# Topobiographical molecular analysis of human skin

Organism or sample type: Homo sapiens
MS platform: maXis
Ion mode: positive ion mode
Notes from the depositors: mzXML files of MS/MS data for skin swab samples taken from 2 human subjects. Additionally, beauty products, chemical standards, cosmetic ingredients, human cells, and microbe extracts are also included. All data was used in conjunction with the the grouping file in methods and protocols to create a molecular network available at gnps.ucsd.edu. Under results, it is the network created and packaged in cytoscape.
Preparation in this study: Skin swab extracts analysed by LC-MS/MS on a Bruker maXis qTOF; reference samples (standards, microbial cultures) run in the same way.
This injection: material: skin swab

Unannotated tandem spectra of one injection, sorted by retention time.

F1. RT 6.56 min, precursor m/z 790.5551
[124.0802,108],[133.0852,255],[134.0895,164],[177.1101,171],[221.1372,133],[225.1615,98],[256.1576,91],[271.2667,223],
[279.1684,84],[287.1708,94],[309.1936,122],[309.6906,91],[315.1304,101],[337.0974,84],[355.2239,94],[415.2545,84],
[460.6901,94],[465.3704,91],[490.5786,94],[526.3347,94],[592.3705,87],[727.8668,87],[773.5591,999],[774.5573,304],
[786.6494,87],[787.4328,91],[788.2706,84],[788.4500,129]

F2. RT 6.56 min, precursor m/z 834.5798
[117.0857,158],[131.0655,165],[133.0833,374],[141.0875,151],[160.1187,158],[211.0665,158],[231.1525,165],[240.1401,151],
[265.1586,209],[269.1743,223],[271.2561,180],[292.7874,151],[347.2280,151],[391.9261,151],[421.3445,151],[428.1421,187],
[462.0909,158],[540.2875,158],[595.4181,151],[616.3184,158],[654.7977,165],[708.2896,165],[710.9376,151],[817.5890,999],
[818.5887,489],[830.4896,165],[831.5417,338],[832.5903,180]

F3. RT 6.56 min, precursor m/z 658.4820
[117.0927,67],[127.1440,67],[133.0840,107],[142.0834,110],[154.0884,99],[177.1100,112],[210.1115,145],[217.0966,70],
[221.1368,182],[265.1650,83],[271.2589,83],[283.1688,102],[309.1882,96],[315.2867,120],[337.1027,91],[365.1409,80],
[366.1281,91],[371.2166,72],[432.2864,72],[451.3076,75],[459.2672,204],[482.3766,86],[483.3852,75],[556.2782,70],
[639.4581,86],[641.4817,999],[642.4853,249],[656.4924,83]

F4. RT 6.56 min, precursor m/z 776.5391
[113.1315,157],[117.0882,163],[133.0825,220],[209.1299,258],[213.2183,264],[221.1340,314],[222.1377,270],[253.1911,151],
[261.2131,151],[265.1597,232],[267.1849,151],[271.2584,157],[280.8418,201],[301.2693,295],[309.1862,214],[315.2843,283],
[318.2013,151],[371.2225,182],[428.2655,163],[465.3205,157],[610.3557,157],[759.5435,999],[760.5486,414],[761.3888,157],
[761.5515,295],[763.5218,270],[773.5548,653],[774.5623,609]

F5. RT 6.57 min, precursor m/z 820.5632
[96.0617,319],[133.0820,610],[137.1294,305],[141.1182,375],[188.0951,333],[208.0503,333],[253.1689,402],[265.1674,333],
[316.2997,388],[359.1956,347],[397.2419,500],[417.3139,347],[427.1581,485],[485.2806,319],[554.7365,333],[617.3726,485],
[635.4374,416],[693.9496,500],[751.5062,388],[803.5642,999],[804.5704,735],[807.5277,624],[808.4678,347],[817.4385,472],
[817.5808,610],[817.6022,375],[818.4649,375],[818.5934,763]

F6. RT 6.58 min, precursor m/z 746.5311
[113.0598,78],[133.0818,347],[146.0903,75],[155.0929,89],[173.0779,83],[177.1094,101],[221.1340,187],[227.2367,115],
[265.1632,201],[279.1418,78],[287.2584,126],[308.1706,75],[309.1873,115],[310.1947,72],[315.2924,235],[355.2787,89],
[371.2287,72],[427.1512,83],[441.2784,75],[483.3476,112],[521.3474,98],[547.3563,149],[651.4036,112],[685.5131,80],
[729.5363,999],[730.5402,528],[731.5334,118],[744.5287,80]

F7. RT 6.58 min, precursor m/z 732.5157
[117.0888,141],[133.0846,548],[149.0561,106],[175.0932,172],[177.1116,286],[178.1150,172],[221.1365,427],[225.1257,110],
[233.0698,157],[257.2486,114],[265.1662,188],[271.2622,133],[301.2723,361],[309.1900,114],[316.2939,106],[337.0956,153],
[353.2217,125],[451.3710,133],[460.2891,110],[485.2839,141],[539.4098,110],[547.3317,145],[609.4540,129],[715.5193,999],
[716.5244,298],[717.5185,125],[729.5288,600],[730.5340,376]

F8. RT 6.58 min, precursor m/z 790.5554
[117.0883,273],[133.0871,424],[147.0772,180],[160.1111,172],[177.1104,165],[193.0351,172],[199.1179,180],[221.1359,223],
[233.0650,230],[265.1609,237],[292.1618,165],[297.1444,172],[315.2875,431],[365.1325,273],[382.8907,187],[395.8680,187],
[403.3343,187],[465.3704,244],[485.3014,223],[553.4168,194],[597.3505,208],[609.3001,187],[773.5593,999],[774.5608,604],
[775.5791,302],[786.5099,366],[787.4768,316],[789.0099,172]

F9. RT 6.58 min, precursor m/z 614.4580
[117.0882,163],[133.0837,208],[163.0210,136],[177.0880,163],[177.1101,151],[207.0507,151],[221.1327,95],[233.0671,246],
[262.1747,98],[265.1574,129],[271.2642,170],[303.1098,140],[309.1754,144],[334.2024,98],[337.1031,125],[375.2360,163],
[401.2223,129],[415.2561,129],[416.2616,117],[445.2811,136],[535.3356,98],[582.3617,129],[595.4344,121],[597.4556,999],
[598.4540,352],[600.4482,129],[612.4531,257],[612.8859,129]

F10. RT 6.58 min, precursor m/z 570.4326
[133.0831,199],[161.1124,58],[175.0938,59],[177.1101,90],[221.1354,98],[227.2357,48],[243.1523,41],[262.1329,37],
[265.1610,56],[271.2589,39],[309.1878,94],[315.2818,83],[316.2927,43],[353.2119,48],[371.2265,202],[375.2997,37],
[428.2614,60],[450.2734,51],[465.3840,56],[483.7784,45],[509.4024,63],[538.3365,52],[538.8326,37],[552.4083,41],
[553.4285,999],[554.4332,328],[568.4432,53],[568.8621,80]

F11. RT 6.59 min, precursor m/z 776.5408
[131.0860,444],[133.0856,634],[145.0995,444],[183.2136,602],[210.1201,380],[221.1264,634],[265.0056,380],[265.1609,666],
[315.2834,587],[337.1030,428],[338.0974,396],[404.2026,412],[437.3359,380],[461.2879,523],[540.2274,396],[549.7327,380],
[590.3544,380],[592.3695,460],[593.3763,412],[648.9550,428],[707.5000,412],[710.5560,460],[759.5480,650],[760.5627,507],
[763.5269,999],[773.5576,618],[773.9371,412],[774.5668,777]

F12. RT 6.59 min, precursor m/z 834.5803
[125.1299,190],[126.1327,198],[127.1507,182],[131.0655,198],[173.1145,206],[177.1108,389],[192.1081,206],[226.8233,190],
[227.1228,166],[237.0691,166],[239.0999,182],[246.0763,174],[265.1577,301],[309.1858,230],[315.2799,238],[359.3125,214],
[365.1350,222],[427.1415,277],[436.2348,198],[516.2665,190],[537.1219,190],[609.7762,198],[643.4361,262],[771.3674,174],
[817.5898,999],[818.5970,293],[819.5956,515],[831.5152,182]

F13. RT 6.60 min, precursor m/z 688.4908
[117.0896,150],[133.0831,381],[175.0937,114],[177.1084,297],[178.1145,100],[183.0953,90],[213.2210,120],[221.1367,127],
[227.2356,130],[257.2436,207],[265.1644,170],[301.2719,104],[343.2291,97],[346.2692,97],[349.1558,94],[353.2155,124],
[365.1327,177],[397.2372,130],[409.2950,90],[459.2732,100],[460.2849,137],[481.3268,100],[503.3046,271],[671.4907,999],
[672.4975,408],[673.4922,107],[685.5072,464],[686.5147,180]

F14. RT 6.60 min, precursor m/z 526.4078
[117.0882,43],[127.1469,56],[133.0848,158],[177.1094,231],[183.2068,58],[199.1219,60],[221.1338,141],[239.1515,61],
[265.1601,60],[271.2606,71],[279.1805,43],[283.1688,76],[287.2552,80],[309.1897,64],[316.2881,58],[327.1984,268],
[328.1989,66],[338.1158,43],[377.3323,44],[397.2431,76],[428.7583,45],[465.3677,64],[494.8202,54],[507.3721,54],
[508.3728,61],[509.4027,999],[510.4050,310],[511.4119,82]

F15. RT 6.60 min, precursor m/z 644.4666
[133.0835,291],[177.1100,179],[179.1263,64],[221.1371,151],[223.1523,89],[257.2451,166],[265.1621,93],[268.1771,54],
[301.2729,80],[309.1851,126],[315.2897,68],[349.2673,49],[365.1312,166],[371.2285,81],[397.2439,73],[415.2585,124],
[451.3584,58],[459.2793,177],[461.2736,54],[495.3825,83],[561.3953,189],[562.3988,166],[563.4021,106],[627.4648,999],
[628.4671,291],[629.4788,67],[641.4818,138],[642.4818,103]

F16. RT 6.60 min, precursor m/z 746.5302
[111.0393,116],[117.0667,135],[121.0976,121],[131.0666,179],[133.0833,429],[177.1100,309],[205.0957,125],[263.1543,121],
[270.8437,169],[272.2704,116],[309.1913,140],[315.2881,188],[328.2091,121],[365.1326,125],[397.2338,116],[401.0511,116],
[421.3486,116],[422.2143,145],[483.3637,203],[497.1930,140],[547.3295,121],[548.3239,145],[649.4566,217],[650.4518,169],
[685.5130,212],[729.5326,999],[730.5370,343],[731.5413,159]

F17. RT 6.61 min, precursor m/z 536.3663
[124.0780,57],[133.0835,332],[134.0885,57],[144.0787,57],[177.1091,142],[199.1221,55],[252.1514,57],[255.0896,57],
[313.6921,59],[320.7564,57],[414.7633,97],[428.2565,129],[436.7688,68],[437.2759,74],[438.2762,57],[439.2477,116],
[514.2764,89],[517.3197,55],[524.2751,61],[527.8733,999],[528.3777,705],[528.8791,201],[529.1071,61],[530.3503,296],
[530.8499,190],[533.3339,63],[533.3946,83],[534.3162,59]

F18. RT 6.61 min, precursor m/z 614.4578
[117.0899,28],[127.1468,42],[133.0842,302],[173.1512,45],[177.1092,144],[178.1106,29],[179.1204,31],[221.1373,159],
[223.1464,29],[239.1459,60],[243.1225,34],[267.1805,39],[271.2585,115],[272.2613,44],[309.1913,60],[315.2875,134],
[316.2839,43],[317.2906,29],[327.1921,34],[337.1026,34],[371.2278,32],[415.2522,234],[416.2514,59],[491.3949,39],
[510.4047,29],[597.4548,999],[598.4601,430],[599.4615,175]

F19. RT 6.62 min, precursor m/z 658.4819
[113.1378,66],[117.0860,66],[127.1455,71],[133.0842,256],[177.1093,126],[221.1371,243],[233.0676,86],[265.1677,112],
[271.2622,130],[277.0917,90],[309.1842,152],[315.2877,115],[316.2892,108],[353.2066,77],[365.1314,110],[415.2452,106],
[459.2748,216],[461.2852,79],[543.3848,99],[553.4318,82],[554.4301,73],[561.3976,657],[562.4019,284],[639.4231,143],
[641.4821,999],[642.4819,611],[643.4832,90],[656.4879,86]

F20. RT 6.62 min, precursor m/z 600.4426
[89.0584,44],[117.0868,34],[133.0838,314],[177.1117,199],[178.1111,33],[213.2195,37],[221.1367,150],[257.2447,178],
[258.2465,41],[265.1630,107],[301.2711,101],[302.2749,41],[309.1893,31],[315.2856,56],[327.2023,47],[365.1343,45],
[397.2354,37],[415.2506,180],[416.2545,67],[539.4100,35],[583.4406,999],[584.4437,257],[585.4499,42],[586.4490,31],
[594.4113,41],[594.9156,36],[597.4536,135],[598.4630,58]

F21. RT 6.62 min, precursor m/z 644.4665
[95.0472,154],[133.0838,521],[177.1116,314],[221.1329,207],[245.2039,140],[257.2446,140],[265.1655,343],[283.1721,275],
[301.2695,169],[309.1845,198],[337.0963,150],[353.2112,275],[365.1329,212],[371.2167,150],[429.3788,140],[459.2788,492],
[460.2756,159],[561.3931,675],[562.3961,526],[627.4633,999],[628.4688,646],[631.4424,434],[632.4341,140],[637.9423,396],
[638.4365,150],[640.4189,164],[641.4765,391],[642.4814,261]

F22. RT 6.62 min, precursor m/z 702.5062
[117.0887,136],[133.0827,206],[145.0133,100],[163.0726,209],[177.1108,95],[189.0971,82],[221.1349,389],[233.0693,95],
[243.1318,77],[265.1591,93],[309.1886,95],[315.2911,88],[337.0969,98],[343.1540,221],[365.1339,474],[397.2461,129],
[489.3063,90],[503.2980,211],[577.3599,85],[581.9312,82],[587.4023,149],[605.4196,999],[606.4223,335],[607.4251,129],
[685.5054,821],[686.5073,430],[687.5090,206],[699.4559,144]

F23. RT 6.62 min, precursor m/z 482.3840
[113.0575,80],[113.1300,80],[133.0849,344],[134.0988,68],[166.0913,68],[177.1117,272],[178.1159,95],[219.1197,82],
[221.1360,278],[227.2406,76],[239.1460,82],[243.1482,99],[265.1633,82],[271.2541,78],[273.2342,93],[283.1724,762],
[284.1723,70],[303.6744,101],[353.2137,103],[371.2226,72],[384.2333,84],[384.7288,157],[392.7451,82],[398.2411,72],
[441.2671,72],[465.3754,999],[466.3801,416],[467.3806,111]

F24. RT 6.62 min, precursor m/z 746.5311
[124.0802,79],[133.0819,281],[177.1127,165],[179.9906,79],[183.2123,82],[184.2161,79],[221.1347,98],[265.1609,107],
[271.2620,101],[309.1844,89],[310.1912,101],[315.2886,165],[429.1652,73],[441.2659,113],[486.2918,104],[487.3036,79],
[507.3340,76],[547.3334,101],[631.4409,125],[644.4957,131],[649.4465,538],[650.4531,287],[651.4602,95],[729.5305,999],
[730.5363,376],[731.5463,101],[744.5331,98],[744.9518,76]

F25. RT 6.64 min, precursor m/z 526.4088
[113.1305,23],[117.0882,21],[125.1322,20],[133.0844,110],[134.0895,21],[143.1043,22],[161.1106,27],[177.1098,99],
[221.1364,134],[239.1511,34],[265.1620,37],[271.2601,48],[283.1671,40],[309.1865,30],[310.1957,25],[315.2853,98],
[327.1987,363],[328.2012,82],[337.2681,35],[465.3813,26],[494.3118,30],[507.3728,57],[508.3628,23],[509.4021,999],
[510.4051,350],[511.4064,47]

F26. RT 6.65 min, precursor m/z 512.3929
[117.0911,60],[133.0839,220],[177.1102,189],[199.1235,49],[210.1145,55],[221.1343,160],[239.1441,73],[243.1496,38],
[257.2447,132],[265.1619,40],[283.1707,70],[301.2746,79],[302.2769,66],[327.1992,255],[328.2032,60],[363.3045,38],
[406.2439,70],[406.7454,48],[414.7571,67],[451.3721,56],[465.8149,60],[495.3849,999],[496.3889,322],[497.3929,107],
[505.8646,58],[506.3574,74],[509.4018,56],[510.4125,48]

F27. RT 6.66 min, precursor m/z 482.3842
[133.0842,174],[177.1092,61],[183.2094,27],[221.1356,56],[239.1430,22],[265.1622,45],[271.2625,75],[283.1720,407],
[284.1759,59],[315.2881,46],[377.3200,41],[422.3561,33],[450.2874,28],[461.2709,21],[465.3760,999],[466.3777,273],
[467.3826,72]

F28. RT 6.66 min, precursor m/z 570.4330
[109.0974,30],[133.0850,150],[177.1101,161],[178.1130,60],[183.2063,37],[218.0968,31],[221.1363,193],[239.1442,42],
[265.1648,68],[271.2641,78],[283.1714,33],[309.1944,65],[315.2856,114],[316.2863,62],[359.3087,44],[368.8571,34],
[371.2249,409],[372.2299,69],[373.2316,31],[421.3441,44],[457.0873,29],[465.3864,31],[509.4006,38],[513.2106,31],
[531.8868,29],[553.4279,999],[554.4332,369],[555.4370,95]

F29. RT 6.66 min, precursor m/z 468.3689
[113.1301,29],[117.0898,30],[127.1461,50],[133.0843,322],[169.1941,26],[177.1086,222],[195.1212,33],[213.2182,39],
[221.1355,114],[228.2380,30],[239.1485,46],[243.1524,35],[257.2431,205],[265.1605,39],[283.1737,303],[284.1744,112],
[301.2697,89],[315.2940,47],[319.2852,29],[362.2189,98],[362.7165,40],[363.3040,41],[370.7320,38],[407.3362,72],
[451.3611,999],[452.3636,304],[453.3678,53],[461.8344,45]

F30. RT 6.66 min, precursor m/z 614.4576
[105.0306,47],[111.1147,34],[133.0836,176],[133.1106,32],[177.1093,157],[183.2070,91],[219.1194,31],[221.1377,129],
[223.1494,39],[227.2321,62],[265.1593,104],[271.2624,83],[287.2584,35],[309.1866,54],[315.2852,157],[337.0983,83],
[338.0976,35],[354.2215,35],[415.2525,247],[416.2552,101],[417.2534,42],[448.3646,37],[509.3958,33],[553.4280,39],
[582.3657,48],[597.4555,999],[598.4573,403],[599.4658,104]

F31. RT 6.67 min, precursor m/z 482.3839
[127.1456,44],[133.0842,133],[177.1103,134],[183.2110,49],[221.1361,63],[227.2327,25],[239.1476,43],[262.1298,23],
[265.1625,33],[271.2598,75],[283.1731,580],[284.1777,107],[315.2843,71],[421.3442,32],[463.3635,23],[465.3767,999],
[466.3784,301],[467.3834,65]

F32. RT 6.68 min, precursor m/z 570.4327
[133.0836,183],[175.0924,26],[177.1087,137],[178.1145,27],[183.2089,62],[221.1350,139],[222.1396,27],[227.2343,26],
[239.1473,23],[243.1504,32],[265.1584,40],[271.2597,109],[272.2615,26],[283.1720,41],[309.1896,25],[315.2873,96],
[316.2904,37],[327.1989,31],[353.2107,23],[371.2245,332],[372.2275,76],[436.7654,28],[465.3785,37],[473.2827,28],
[551.2957,31],[553.4274,999],[554.4328,328],[555.4364,51]

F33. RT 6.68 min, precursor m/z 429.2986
[102.0668,234],[111.0728,156],[124.0804,169],[133.0852,999],[144.0751,169],[163.0376,162],[163.0746,162],[166.0862,305],
[175.0926,182],[177.1095,396],[184.2135,156],[188.0999,552],[199.1237,325],[201.1036,175],[210.1129,182],[216.9532,175],
[221.1363,318],[222.1437,214],[228.7768,169],[233.0730,214],[271.1507,344],[318.1935,162],[329.1883,370],[329.6912,175],
[333.1817,292],[347.1207,169],[388.1530,169],[427.3404,331]

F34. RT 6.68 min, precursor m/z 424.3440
[109.0621,30],[117.0938,52],[133.0840,325],[151.0948,51],[169.1914,77],[177.1095,201],[193.0703,30],[195.1196,48],
[199.1210,35],[208.1364,31],[215.1239,35],[221.1338,64],[239.1464,232],[240.1461,87],[257.2439,99],[301.2734,50],
[302.2787,37],[318.1948,52],[319.2711,50],[326.2706,31],[326.6981,31],[327.2602,39],[338.2145,37],[367.7163,33],
[407.3327,999],[408.3348,114],[409.3364,52],[422.3528,30]

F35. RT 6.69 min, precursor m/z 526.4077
[133.0839,112],[134.0884,31],[161.1129,23],[177.1094,136],[183.2083,77],[199.1214,22],[221.1351,70],[222.1362,20],
[227.1228,53],[227.2320,24],[265.1609,33],[271.2578,59],[272.2661,21],[283.1750,35],[315.2845,102],[316.2904,21],
[327.1986,382],[328.2021,59],[507.3655,24],[509.4021,999],[510.4070,261],[511.4084,67]

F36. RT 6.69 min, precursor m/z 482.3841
[111.1294,20],[133.0841,207],[177.1106,108],[183.2093,56],[199.1292,22],[221.1346,60],[227.2329,23],[239.1478,57],
[265.1610,35],[271.2602,41],[272.2623,20],[283.1735,480],[284.1757,65],[309.2132,24],[315.2901,42],[377.3253,25],
[384.2279,34],[384.7372,29],[392.7493,31],[393.7546,20],[421.3410,21],[428.2615,21],[465.3765,999],[466.3802,258],
[467.3881,96],[468.3866,23]

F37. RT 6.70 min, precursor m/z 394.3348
[107.0883,28],[116.9828,26],[125.1335,51],[127.1451,48],[130.0773,36],[133.0834,131],[148.9663,28],[153.0610,30],
[155.1752,30],[161.0433,30],[177.0886,53],[177.1100,143],[183.1994,28],[184.2026,29],[195.1203,651],[196.1267,41],
[199.1404,34],[213.1687,38],[271.2615,45],[274.1651,31],[298.2730,31],[303.1480,30],[310.2018,33],[334.2995,28],
[377.3236,999],[378.3235,184],[379.3292,41],[392.2160,28]

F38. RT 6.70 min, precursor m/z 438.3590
[89.0584,30],[102.0688,24],[113.1314,40],[127.1489,39],[133.0824,184],[143.9833,27],[151.0956,36],[168.1079,25],
[177.1095,125],[178.1180,27],[183.2062,30],[190.1183,28],[191.0460,25],[195.1227,35],[221.1364,41],[222.1348,25],
[239.1461,767],[240.1491,106],[241.1478,61],[271.2589,69],[315.2863,30],[348.1549,25],[377.3235,37],[396.1015,31],
[396.2400,27],[421.3496,999],[422.3541,267],[423.3559,36]

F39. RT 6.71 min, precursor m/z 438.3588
[107.0677,28],[113.1259,22],[118.0929,26],[127.1464,42],[133.0837,203],[134.0844,38],[137.1271,24],[151.0937,35],
[175.1355,23],[177.1093,134],[183.2093,58],[195.1203,41],[204.1848,27],[221.1363,72],[227.2351,52],[239.1464,843],
[240.1508,50],[271.2615,44],[281.2085,27],[289.2568,26],[315.2877,29],[333.2892,44],[377.3174,30],[399.1542,27],
[406.2599,27],[421.3492,999],[422.3547,201],[423.3572,86]

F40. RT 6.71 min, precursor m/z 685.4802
[105.0675,223],[117.0954,205],[127.1434,170],[131.0803,183],[133.0840,767],[134.0860,205],[161.1145,165],[177.1096,897],
[183.2044,294],[184.2118,223],[221.1367,954],[223.1563,192],[227.2323,210],[265.1622,638],[271.2608,308],[309.1889,384],
[315.2856,361],[316.2852,147],[325.2016,170],[353.2166,178],[359.3104,147],[442.2685,201],[465.3663,161],[503.3025,999],
[504.3093,254],[641.4877,152],[642.4768,170],[683.9309,156]

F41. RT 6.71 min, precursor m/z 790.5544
[113.1303,114],[133.0838,254],[161.0938,106],[177.0891,235],[177.1130,144],[189.0370,98],[199.1264,102],[221.1362,140],
[265.1613,114],[271.2592,129],[273.1676,114],[309.1965,178],[331.2887,98],[371.2283,148],[377.1892,136],[397.2393,129],
[401.2082,114],[442.2685,98],[475.9117,102],[564.4391,102],[591.3473,151],[673.3873,102],[773.5568,999],[774.5610,492],
[775.5638,98],[777.3965,106],[787.4512,114],[788.4909,102]

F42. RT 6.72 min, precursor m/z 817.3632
[105.0312,659],[111.0431,699],[115.0747,439],[177.0866,699],[179.0929,559],[195.1458,500],[221.1319,719],[249.0607,459],
[265.1610,579],[315.2682,479],[355.7001,479],[359.3088,479],[398.2610,459],[400.9397,459],[441.2113,999],[476.8360,500],
[493.7412,520],[495.2798,479],[505.2852,520],[545.2203,719],[547.2744,520],[578.5980,520],[579.3012,479],[603.8163,500],
[687.9347,479],[695.3617,500],[729.8706,479],[801.5017,459]

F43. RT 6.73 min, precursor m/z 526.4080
[131.0700,32],[133.0830,127],[177.1108,166],[178.1124,27],[183.2076,39],[221.1360,113],[227.2336,21],[239.1442,48],
[265.1617,36],[271.2609,31],[272.2619,20],[283.1729,47],[309.1879,36],[315.2856,49],[327.1992,697],[328.2002,140],
[329.2009,21],[421.3517,26],[437.2711,24],[469.3282,21],[509.4022,999],[510.4044,279],[511.4067,60]

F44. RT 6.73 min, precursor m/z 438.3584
[123.1144,23],[133.0849,206],[134.0902,29],[136.0698,20],[139.1483,20],[151.0929,27],[155.0975,26],[177.1091,116],
[183.2078,57],[192.1854,20],[195.1209,40],[221.1336,89],[239.1474,999],[240.1507,98],[271.2585,35],[299.2559,29],
[315.2878,51],[333.3021,24],[337.1952,20],[377.3260,28],[383.2994,27],[421.3500,804],[421.4212,21],[422.3507,268],
[423.3564,79]

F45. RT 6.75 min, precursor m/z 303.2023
[89.0211,68],[90.0274,68],[99.0030,71],[107.0692,75],[118.0216,71],[125.0922,78],[135.0283,89],[145.0843,999],
[146.0873,93],[155.0624,71],[159.1391,68],[173.0816,71],[173.9921,71],[191.0913,86],[201.1478,196],[202.1472,114],
[219.1514,68],[255.2105,75],[265.2583,86],[285.2725,64],[286.2957,71],[289.1623,75],[301.2784,82]

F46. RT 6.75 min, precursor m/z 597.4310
[105.0687,217],[113.1294,110],[117.0872,105],[127.1462,209],[133.0830,498],[134.0855,154],[163.0275,72],[175.0907,116],
[177.1102,625],[183.2077,184],[221.1365,322],[227.2341,162],[231.1769,72],[239.1493,143],[265.1646,242],[268.1447,72],
[271.2606,228],[283.1707,146],[309.1907,129],[315.2865,297],[327.1964,116],[337.1053,83],[353.2142,146],[371.2225,193],
[391.2932,96],[415.2513,999],[416.2516,127],[553.4269,110]

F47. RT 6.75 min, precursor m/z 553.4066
[113.1373,64],[117.0898,60],[133.0843,772],[177.1097,613],[178.1152,57],[183.2083,108],[184.2172,82],[221.1360,112],
[227.2429,90],[228.2375,117],[250.9092,57],[265.1629,137],[271.2631,185],[272.2621,192],[283.1698,132],[309.1826,62],
[310.1932,71],[315.2842,256],[327.2008,130],[328.1962,68],[353.2097,68],[371.2255,999],[372.2285,271],[373.2256,62],
[421.3571,68],[422.3698,55],[465.3759,150],[509.4044,132]

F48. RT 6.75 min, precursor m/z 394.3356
[103.0756,25],[105.0305,30],[113.1343,52],[127.1448,35],[128.1482,26],[133.0836,345],[134.0896,51],[141.1629,28],
[144.0740,31],[150.0263,31],[151.0957,46],[155.0995,45],[177.0852,50],[177.1111,135],[177.1612,25],[183.2094,63],
[195.1214,999],[196.1234,117],[230.1593,30],[278.1232,25],[311.2112,30],[315.1801,28],[315.2868,46],[376.2790,27],
[377.3232,748],[378.3261,186],[379.3286,58],[392.2887,28]

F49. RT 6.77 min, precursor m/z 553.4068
[105.0693,87],[125.1317,116],[131.0689,92],[133.0832,781],[134.0884,81],[177.1104,499],[178.1134,75],[183.2077,193],
[184.2123,85],[193.1200,67],[221.1343,415],[227.2331,132],[239.1426,81],[251.1422,63],[265.1633,167],[271.2614,110],
[272.2621,65],[309.1881,108],[315.2853,179],[327.2022,100],[353.2129,67],[371.2258,999],[372.2298,293],[377.3132,57],
[421.3529,92],[450.2906,59],[465.3777,69],[519.3688,67]

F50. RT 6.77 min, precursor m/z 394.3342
[113.1291,25],[127.1471,49],[128.1481,30],[133.0848,147],[151.0943,53],[177.1103,71],[178.9945,22],[183.2086,40],
[195.1206,999],[196.1231,117],[197.1237,22],[271.2587,30],[377.3244,475],[378.3254,108],[379.3256,38]

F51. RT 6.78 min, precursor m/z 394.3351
[107.0688,22],[113.1346,21],[133.0829,150],[134.0887,29],[151.0954,40],[177.1095,136],[183.2064,25],[195.1209,999],
[196.1248,155],[197.1267,25],[221.1380,41],[377.3232,621],[378.3270,192],[379.3307,28]
